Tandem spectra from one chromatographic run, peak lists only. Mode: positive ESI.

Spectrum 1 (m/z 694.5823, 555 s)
227.2005 ... 4.5
241.2174 ... 5.0
255.2316 ... 100.0
256.2353 ... 23.3
257.2393 ... 5.2
269.2459 ... 33.8
270.2488 ... 4.4
694.5859 ... 3.9

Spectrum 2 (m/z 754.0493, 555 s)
115.0721 ... 9.6
115.1119 ... 29.1
117.0913 ... 32.0
157.1222 ... 11.6
173.1520 ... 100.0
174.1561 ... 10.6
175.1330 ... 17.4
214.1579 ... 10.0
231.1935 ... 40.8
233.1744 ... 18.3
249.2065 ... 10.6
255.2294 ... 9.5
289.2364 ... 7.7
311.2202 ... 10.2
313.2016 ... 7.7
347.2773 ... 12.5
369.2584 ... 16.6
371.2398 ... 20.1
427.3007 ... 9.5
429.2828 ... 25.1
487.3219 ... 12.3
543.3853 ... 10.0

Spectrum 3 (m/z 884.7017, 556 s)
89.0596 ... 4.4
117.0884 ... 3.0
133.0860 ... 8.9
177.1128 ... 5.2
255.2315 ... 100.0
256.2342 ... 20.9
269.2466 ... 46.7
270.2511 ... 12.7
283.2627 ... 79.6
284.2667 ... 12.9
884.7029 ... 29.5

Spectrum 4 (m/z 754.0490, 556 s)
115.1112 ... 44.7
117.0912 ... 32.0
118.0937 ... 7.9
173.1529 ... 100.0
174.1566 ... 17.2
175.1317 ... 14.3
214.1527 ... 7.8
231.1948 ... 19.8
232.1973 ... 10.3
233.1725 ... 18.4
289.2387 ... 8.0
311.2188 ... 11.1
313.2016 ... 7.5
369.2624 ... 9.1
371.2393 ... 7.5
387.2693 ... 12.0
427.3005 ... 7.8
429.2815 ... 11.0
430.2866 ... 9.1
487.3222 ... 11.7
561.3989 ... 7.1
601.4227 ... 7.6

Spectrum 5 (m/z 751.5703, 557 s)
115.1113 ... 48.3
117.0905 ... 37.4
173.1527 ... 100.0
174.1564 ... 18.4
175.1312 ... 38.3
185.1337 ... 10.4
227.2019 ... 9.0
231.1936 ... 41.2
233.1742 ... 41.3
289.2366 ... 11.6
291.2135 ... 9.1
311.2182 ... 8.6
369.2623 ... 15.0
371.2346 ... 9.1
387.2692 ... 16.7
427.3061 ... 9.4
429.2851 ... 18.3
445.3107 ... 7.9
487.3208 ... 12.5
503.3509 ... 10.7
543.3823 ... 10.1
677.4804 ... 9.0

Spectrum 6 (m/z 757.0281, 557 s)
115.1110 ... 5.8
117.0909 ... 5.0
173.1526 ... 13.0
185.1351 ... 1.9
214.1528 ... 3.5
231.1955 ... 5.6
233.1737 ... 3.0
311.2189 ... 3.1
313.1989 ... 1.8
369.2620 ... 3.4
371.2399 ... 5.5
387.2713 ... 2.0
427.2996 ... 2.8
429.2816 ... 4.2
430.2831 ... 2.0
445.3090 ... 2.4
485.3442 ... 2.0
487.3223 ... 2.6
543.3878 ... 1.9
619.4374 ... 1.6
737.5004 ... 2.1
757.0287 ... 100.0

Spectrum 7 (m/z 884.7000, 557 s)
89.0605 ... 5.2
133.0834 ... 5.8
169.0817 ... 3.1
171.1687 ... 3.3
172.1772 ... 3.1
177.1156 ... 5.0
215.2025 ... 3.9
253.2156 ... 4.6
255.2306 ... 42.7
256.2349 ... 7.1
259.2234 ... 9.2
269.2477 ... 23.3
270.2464 ... 7.9
283.2620 ... 100.0
284.2643 ... 20.1
285.2601 ... 3.9
459.3645 ... 4.2
861.9327 ... 3.4
882.6806 ... 3.4
884.7000 ... 21.4

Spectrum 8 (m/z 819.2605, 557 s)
115.0759 ... 33.0
117.0909 ... 100.0
157.1189 ... 31.6
175.1323 ... 78.1
233.1746 ... 58.6
291.2123 ... 38.5
331.2100 ... 28.1
380.2455 ... 29.3
389.2502 ... 38.1
438.2886 ... 37.3
447.2921 ... 63.5
467.3048 ... 43.7
467.8061 ... 30.1
496.3304 ... 48.6
505.3316 ... 53.5
525.3489 ... 33.0
563.3773 ... 53.9
621.4179 ... 56.0
679.4606 ... 50.4
680.4653 ... 29.1
737.5028 ... 47.5
795.5424 ... 47.9

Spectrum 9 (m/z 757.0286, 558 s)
115.1121 ... 6.2
117.0905 ... 4.0
173.1534 ... 14.1
174.1566 ... 1.6
175.1316 ... 1.5
185.1347 ... 2.7
214.1530 ... 1.8
231.1950 ... 6.5
255.1555 ... 2.0
289.2358 ... 2.2
311.2211 ... 2.2
369.2597 ... 2.7
371.2393 ... 3.5
387.2682 ... 1.4
427.3028 ... 1.9
429.2809 ... 3.7
445.3145 ... 2.4
485.3414 ... 1.6
601.4269 ... 1.7
735.5272 ... 1.5
737.4977 ... 1.5
757.0290 ... 100.0

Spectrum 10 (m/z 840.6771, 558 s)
133.0864 ... 4.9
177.1105 ... 6.4
255.2310 ... 100.0
256.2357 ... 21.6
269.2465 ... 43.0
270.2483 ... 6.3
283.2624 ... 68.6
284.2671 ... 13.3
840.6746 ... 20.8

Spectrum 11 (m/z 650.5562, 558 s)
227.1979 ... 3.2
241.2144 ... 4.1
255.2313 ... 100.0
256.2342 ... 19.9
257.2356 ... 3.9
269.2451 ... 28.8
270.2518 ... 3.2
283.2637 ... 5.9
467.3073 ... 3.5
505.3343 ... 3.6
648.1038 ... 7.7
648.4406 ... 14.7
648.7745 ... 5.3
650.5502 ... 3.3

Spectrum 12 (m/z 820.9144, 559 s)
99.0800 ... 58.2
115.0759 ... 40.8
117.0912 ... 72.1
157.1210 ... 55.9
175.1334 ... 100.0
233.1745 ... 48.4
313.1951 ... 37.1
389.2502 ... 62.5
438.2859 ... 31.9
438.7850 ... 42.0
447.2891 ... 77.2
467.3064 ... 46.5
505.3313 ... 68.1
525.3476 ... 55.2
554.3663 ... 32.4
563.3742 ... 54.7
583.3871 ... 38.0
621.4182 ... 65.0
679.4614 ... 71.3
737.4951 ... 90.4
795.5406 ... 79.1
796.5464 ... 35.7

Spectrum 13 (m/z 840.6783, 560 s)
87.0434 ... 4.3
117.0910 ... 3.4
171.1730 ... 3.2
255.2319 ... 31.2
256.2321 ... 3.1
269.2479 ... 25.2
283.2637 ... 100.0
284.2665 ... 22.2
756.5332 ... 5.2
757.0345 ... 4.2
822.5858 ... 5.2
836.5879 ... 4.0
840.6765 ... 14.8

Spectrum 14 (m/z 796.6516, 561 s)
133.0863 ... 7.1
255.2321 ... 91.6
256.2347 ... 15.5
269.2477 ... 44.6
270.2506 ... 12.0
283.2638 ... 100.0
284.2660 ... 17.4
796.6507 ... 16.8

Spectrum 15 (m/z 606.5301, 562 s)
227.2009 ... 4.9
241.2138 ... 3.9
255.2320 ... 100.0
256.2350 ... 13.9
269.2476 ... 11.9
270.2511 ... 3.1
283.2647 ... 4.1

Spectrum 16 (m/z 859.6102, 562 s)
117.0909 ... 83.7
157.1228 ... 43.1
175.1320 ... 65.9
233.1749 ... 56.5
380.2460 ... 50.6
389.2525 ... 100.0
409.2681 ... 53.1
438.2868 ... 44.4
447.2924 ... 67.8
467.3064 ... 49.1
496.3278 ... 44.1
505.3367 ... 60.9
554.3669 ... 63.8
563.3759 ... 34.7
621.4185 ... 63.8
641.4449 ... 34.7
679.4630 ... 87.8
680.4645 ... 42.5
737.5017 ... 54.7
738.5070 ... 40.3
795.5475 ... 58.7
853.5882 ... 52.8

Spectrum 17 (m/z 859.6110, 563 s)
117.0900 ... 54.4
157.1224 ... 89.1
175.1318 ... 66.4
233.1757 ... 59.5
313.1985 ... 46.0
380.2425 ... 46.4
438.2856 ... 100.0
447.2920 ... 63.5
467.3083 ... 55.1
467.8089 ... 79.9
496.3308 ... 64.9
505.3320 ... 89.4
525.3473 ... 57.7
554.3693 ... 52.5
563.3768 ... 77.0
612.4145 ... 58.0
621.4203 ... 84.3
641.9337 ... 45.6
679.4603 ... 52.9
737.4991 ... 79.5
795.5459 ... 64.6
853.5801 ... 85.4

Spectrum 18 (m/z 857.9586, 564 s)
99.0792 ... 100.0
115.0772 ... 54.9
117.0898 ... 73.5
157.1216 ... 39.4
175.1325 ... 79.7
233.1746 ... 62.5
283.2629 ... 42.0
389.2497 ... 42.5
438.2854 ... 38.6
447.2954 ... 60.5
467.3044 ... 48.5
496.3263 ... 45.4
505.3326 ... 64.0
525.3494 ... 56.3
563.3759 ... 64.2
612.4108 ... 39.4
621.4223 ... 68.5
679.4619 ... 54.9
737.4987 ... 79.4
795.5381 ... 47.9
853.5815 ... 85.4
854.5884 ... 75.5

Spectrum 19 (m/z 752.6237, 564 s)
133.0836 ... 3.6
177.1142 ... 3.1
255.2312 ... 71.2
256.2350 ... 14.1
269.2467 ... 45.2
270.2492 ... 9.2
283.2625 ... 100.0
284.2660 ... 21.8
285.2707 ... 4.8
752.6221 ... 10.7

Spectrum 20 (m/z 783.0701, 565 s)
115.0743 ... 21.4
115.1107 ... 36.6
117.0923 ... 50.7
173.1529 ... 100.0
174.1567 ... 25.5
175.1326 ... 37.5
203.1303 ... 17.9
214.1511 ... 19.4
215.1651 ... 13.8
231.1917 ... 32.3
243.1735 ... 17.3
255.1574 ... 18.8
281.2492 ... 15.8
311.2199 ... 20.2
347.2721 ... 22.6
369.2554 ... 13.5
371.2425 ... 13.5
429.2816 ... 21.4
445.3085 ... 34.9
560.4494 ... 15.0
659.4686 ... 14.4
737.5058 ... 13.5

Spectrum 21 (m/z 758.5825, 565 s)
124.0798 ... 6.0
138.0468 ... 5.3
149.0563 ... 5.4
170.0362 ... 6.3
173.1509 ... 7.8
177.0509 ... 5.7
181.0809 ... 5.6
224.1725 ... 5.6
239.0966 ... 7.4
244.1714 ... 6.0
255.2269 ... 10.4
256.2292 ... 6.6
283.2636 ... 12.0
311.2935 ... 13.3
487.3151 ... 5.4
563.3672 ... 5.4
679.4724 ... 5.8
756.5270 ... 50.6
756.6339 ... 7.3
756.7442 ... 5.7
757.0288 ... 54.6
758.5809 ... 100.0

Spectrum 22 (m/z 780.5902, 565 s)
115.1129 ... 23.0
117.0894 ... 30.2
173.1531 ... 100.0
174.1529 ... 11.5
175.1316 ... 33.7
185.1364 ... 25.2
231.1970 ... 28.2
232.1966 ... 13.2
233.1729 ... 46.5
281.2450 ... 53.8
289.2301 ... 15.0
291.2152 ... 18.5
307.2468 ... 15.5
309.2815 ... 27.0
369.2543 ... 13.2
371.2443 ... 15.5
443.2779 ... 12.2
485.3552 ... 14.7
487.3236 ... 22.5
501.3476 ... 14.0
543.9725 ... 12.5
544.3880 ... 11.7

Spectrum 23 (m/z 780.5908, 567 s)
115.1116 ... 58.6
116.1130 ... 9.4
117.0911 ... 30.5
173.1522 ... 100.0
175.1324 ... 20.6
231.1917 ... 39.4
233.1735 ... 26.2
281.2458 ... 34.5
282.2487 ... 8.3
289.2347 ... 18.0
295.2621 ... 14.4
298.7381 ... 7.5
309.2762 ... 23.6
311.2187 ... 12.9
369.2583 ... 10.2
371.2410 ... 9.1
429.2794 ... 13.4
487.3191 ... 9.2
543.3886 ... 9.6
544.3823 ... 7.7
717.5137 ... 7.7
778.6310 ... 8.1

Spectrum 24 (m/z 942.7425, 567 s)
117.0930 ... 3.4
133.0851 ... 5.1
255.2304 ... 3.4
269.2466 ... 15.6
270.2546 ... 4.0
273.2392 ... 3.3
283.2625 ... 100.0
284.2646 ... 14.8
942.7383 ... 21.1

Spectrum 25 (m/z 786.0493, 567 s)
115.1114 ... 9.4
117.0912 ... 6.3
173.1525 ... 19.4
174.1549 ... 3.4
175.1337 ... 5.0
185.1337 ... 3.4
214.1565 ... 2.7
231.1933 ... 8.9
249.2039 ... 3.0
255.1551 ... 3.5
311.2184 ... 4.9
313.1951 ... 3.2
369.2630 ... 3.3
371.2420 ... 3.1
372.2385 ... 3.1
387.2712 ... 4.5
427.3006 ... 5.0
429.2834 ... 3.2
487.3204 ... 4.4
505.3329 ... 3.5
783.5876 ... 8.9
786.0484 ... 100.0

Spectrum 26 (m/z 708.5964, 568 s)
255.2304 ... 76.9
256.2341 ... 16.7
269.2473 ... 45.2
270.2495 ... 9.4
283.2619 ... 100.0
284.2647 ... 22.4
705.8306 ... 7.6
706.1556 ... 3.3
708.5978 ... 7.1

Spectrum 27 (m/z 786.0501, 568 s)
115.1121 ... 7.1
117.0910 ... 2.6
173.1525 ... 17.8
185.1340 ... 2.8
231.1945 ... 4.3
233.1752 ... 2.4
255.1579 ... 3.2
289.2363 ... 2.6
311.2214 ... 2.4
369.2612 ... 3.0
371.2389 ... 3.9
372.2481 ... 1.7
387.2733 ... 2.5
427.3008 ... 2.4
429.2794 ... 4.9
485.3364 ... 2.0
487.3258 ... 2.4
543.3862 ... 1.9
544.3881 ... 1.7
561.4016 ... 1.7
783.5917 ... 4.9
786.0497 ... 100.0

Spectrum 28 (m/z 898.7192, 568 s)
133.0846 ... 3.6
229.2139 ... 4.2
255.2310 ... 4.7
269.2465 ... 21.1
270.2491 ... 5.2
283.2626 ... 100.0
284.2667 ... 15.2
898.7170 ... 16.3

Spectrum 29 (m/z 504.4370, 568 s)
83.0585 ... 8.5
97.0708 ... 9.0
164.0800 ... 10.6
184.8820 ... 6.6
226.2139 ... 20.4
227.2148 ... 12.5
241.0927 ... 8.0
275.1695 ... 6.1
279.2355 ... 8.0
349.2004 ... 7.7
373.2355 ... 8.2
457.2807 ... 9.0
458.2594 ... 5.3
501.3723 ... 8.2
502.3826 ... 7.7
504.4377 ... 100.0

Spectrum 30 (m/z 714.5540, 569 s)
195.1244 ... 7.2
223.1001 ... 7.2
255.2329 ... 11.6
269.9586 ... 8.1
277.1003 ... 7.9
284.2620 ... 14.3
311.2965 ... 10.3
317.1390 ... 8.1
355.2061 ... 7.2
359.2267 ... 10.5
401.2391 ... 10.1
429.2555 ... 10.1
431.2399 ... 9.7
431.2885 ... 11.4
445.3426 ... 8.1
451.1906 ... 8.8
487.1195 ... 8.1
548.4398 ... 7.7
621.4089 ... 8.8
711.6301 ... 8.8
713.0101 ... 7.5
714.5568 ... 100.0

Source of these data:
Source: Homo sapiens
Instrument: maXis
Preparation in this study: Skin sampled with 50% ethanol-soaked cotton swabs, extracted with 100% methanol, internal standards sulfamethizole and sulfachloropyridazine; reverse-phase C18 LC-MS, ESI positive, maXis Impact HD.
Time: clinic visit
Extract: methanol 100%
Side: Right
Material: hand skin swab
Treatment: immunosuppressant therapy after organ transplant
Method: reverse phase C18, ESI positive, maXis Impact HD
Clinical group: transplant recipients, chronic illness
Data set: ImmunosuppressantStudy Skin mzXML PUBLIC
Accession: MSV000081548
